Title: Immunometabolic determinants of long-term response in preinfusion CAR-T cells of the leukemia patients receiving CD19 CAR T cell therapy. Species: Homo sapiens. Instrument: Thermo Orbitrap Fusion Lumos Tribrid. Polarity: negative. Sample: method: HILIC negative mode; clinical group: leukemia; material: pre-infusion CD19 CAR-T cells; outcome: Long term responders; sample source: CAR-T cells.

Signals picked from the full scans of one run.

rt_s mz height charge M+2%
427 141.010 5.4e5 - -
428 128.035 4.5e5 1 -
429 119.017 1.3e6 - -
429 221.031 1.1e6 - -
429 134.047 9.7e5 - -
429 143.991 4.7e5 1 -
430 121.044 8.4e5 1 -
431 117.019 6.1e5 - -
431 179.038 5.6e5 - -
431 202.058 5.0e5 - -
432 483.101 6.2e5 - -
432 320.098 5.3e5 - -
434 319.094 5.1e6 - -
434 151.071 1.2e6 - -
434 401.098 8.3e5 1 -
434 119.035 6.0e5 - -
434 75.009 5.8e5 - -
434 565.104 4.0e5 1 -
434 173.053 3.7e5 - -
437 89.024 7.6e5 - -
439 134.047 9.2e5 - -
440 117.019 9.9e5 1 -
440 75.009 6.9e5 - -
441 112.986 1.6e6 1 -
441 85.004 6.6e5 - -
441 119.035 6.0e5 - -
442 497.172 1.7e6 1 7
442 322.069 1.1e6 1 4
442 287.994 8.9e5 1 -
443 237.091 6.9e7 1 4
443 411.057 5.9e5 1 14
443 248.973 3.7e5 - -
446 119.017 5.6e5 - -
448 146.966 6.8e5 - -
450 202.090 3.8e5 - -
453 124.122 4.1e5 - -
460 119.017 6.1e5 - -
461 202.064 5.2e5 - -
464 75.009 8.0e5 - -
464 202.090 4.2e5 - -
465 314.928 4.9e5 - -
465 202.064 4.0e5 - -
467 85.004 7.0e5 - -
467 254.961 3.9e5 - -
468 193.065 6.2e5 1 5
468 124.122 3.6e5 - -
469 119.017 6.0e5 - -
469 73.029 3.5e5 - -
471 347.075 9.8e5 - -
472 118.051 4.7e5 1 -
472 73.029 3.5e5 - -
475 202.064 1.2e6 - -
475 202.090 7.7e5 - -
475 89.024 7.1e5 - -
475 119.035 6.5e5 - -
475 202.061 5.6e5 - -
475 404.104 3.4e6 1 -
475 423.112 1.0e6 1 -
475 245.043 6.8e5 1 -
475 483.133 6.4e5 1 5
475 460.167 4.2e5 1 5
476 377.085 4.7e6 1 -
476 401.130 3.5e6 1 -
476 202.093 4.9e5 - -
479 341.109 1.9e7 1 3
479 683.226 8.0e5 1 8
479 379.083 1.4e6 - -
479 202.058 5.2e5 - -
479 202.096 3.8e5 - -
481 172.036 4.6e5 2 -
481 85.004 7.3e5 1 -
482 133.014 3.8e5 - -
485 94.981 3.7e5 - -
486 370.869 4.4e5 1 17
486 314.928 4.8e5 - -
486 371.119 4.3e5 - -
486 334.938 4.0e5 1 -
487 119.017 6.7e5 - -
490 154.947 9.1e5 - -
491 232.925 3.9e6 - -
491 292.891 1.5e6 - -
491 256.961 1.1e6 - -
491 196.995 8.4e5 - -
491 292.946 3.8e5 - -
491 94.981 3.5e5 - -
492 117.019 2.2e6 1 28
492 242.080 8.2e5 1 -
492 316.117 5.1e5 1 -
493 145.062 1.7e6 1 -
494 85.004 6.0e5 - -
496 119.017 5.9e5 - -
497 233.924 5.8e5 - -
497 310.902 8.6e5 - -
497 286.912 4.7e5 - -
498 104.035 7.9e5 1 -
499 75.009 9.5e5 - -
499 89.024 8.2e5 - -
499 85.004 6.4e5 - -
501 131.046 6.3e5 1 -
502 215.032 1.6e6 1 32
502 179.056 5.6e6 1 1
502 239.077 3.9e6 1 2
502 131.046 7.4e5 1 -
502 161.046 3.8e5 1 -
503 214.048 3.7e6 1 1
505 172.958 4.0e6 - -
505 133.014 1.5e6 - -
505 96.970 4.4e5 - -
506 119.017 5.9e5 - -
506 234.921 4.1e5 - -
506 173.957 3.9e5 - -
507 85.004 5.3e5 - -
508 117.019 1.7e6 - -
508 195.051 1.1e6 1 -
508 210.931 4.4e5 - -
510 208.934 1.1e6 - -
511 115.004 5.2e5 - -
512 155.002 1.1e6 - -
512 346.056 6.9e6 1 2
512 428.059 4.5e5 1 -
515 101.024 7.1e5 1 -
515 94.981 3.5e5 - -
516 202.090 7.0e5 - -
517 85.004 4.9e5 - -
517 323.028 4.6e6 1 2
521 232.975 3.6e5 - -
523 168.028 4.2e5 - -
523 369.022 3.5e5 1 -
523 146.046 1.1e7 1 1
523 347.040 3.3e6 1 2
523 117.019 1.6e6 - -
523 128.035 1.3e6 1 -
523 102.056 9.0e5 - -
523 89.024 7.2e5 - -
523 266.005 3.7e5 - -
524 174.947 2.3e6 - -
524 134.047 1.1e6 - -
524 234.914 5.7e5 - -
524 244.023 4.8e5 - -
524 252.924 3.8e5 - -
525 119.035 4.7e5 - -
525 254.913 3.0e6 - -
525 216.928 2.4e6 - -
525 314.905 2.2e6 - -
525 236.903 1.4e6 - -
525 198.918 1.0e6 - -
525 138.971 5.3e5 - -
525 96.972 4.1e5 - -
526 334.880 2.6e6 1 2
526 306.077 2.5e6 1 4
526 412.883 1.2e6 - -
526 278.950 8.0e5 1 -
526 158.926 6.6e5 - -
526 229.012 6.2e5 1 -
527 292.923 5.2e6 - -
527 414.846 3.3e6 1 3
527 512.823 1.3e6 1 7
527 390.901 3.7e5 - -
527 316.869 3.6e5 1 -
527 96.970 3.7e7 1 1
527 194.947 2.7e7 1 2
527 78.959 2.0e7 1 1
527 176.936 1.6e7 - -
531 75.009 6.5e5 - -
531 85.004 4.5e5 1 -
531 202.090 4.1e5 - -
533 119.035 5.2e5 - -
533 85.004 4.0e5 1 -
533 78.959 1.2e7 - -
535 132.030 1.3e6 1 -
535 75.009 8.8e5 - -
535 89.024 7.9e5 - -
535 322.045 6.6e5 1 -
535 314.880 6.0e5 - -
535 234.914 4.9e5 - -
535 178.973 4.6e5 - -
536 336.887 5.4e5 - -
537 134.047 1.1e6 - -
538 112.986 7.5e5 - -
538 362.051 1.4e6 1 2
539 259.022 9.2e5 1 -
541 75.009 7.3e5 - -
541 89.024 6.8e5 - -
541 477.063 1.2e6 - -
541 202.058 3.6e5 - -
542 202.089 1.1e6 - -
542 191.020 2.0e7 1 1
542 119.035 5.9e5 - -
543 455.081 6.5e6 1 4
543 111.009 1.5e6 1 -
543 737.199 9.3e5 1 8
543 202.061 8.9e5 - -
543 355.089 6.1e5 - -
543 479.027 5.4e5 1 -
543 202.045 5.1e5 - -
543 133.014 4.9e5 - -
543 201.999 4.5e5 - -
543 202.106 4.1e5 - -
543 439.107 4.0e5 1 -
543 357.104 1.3e8 1 3
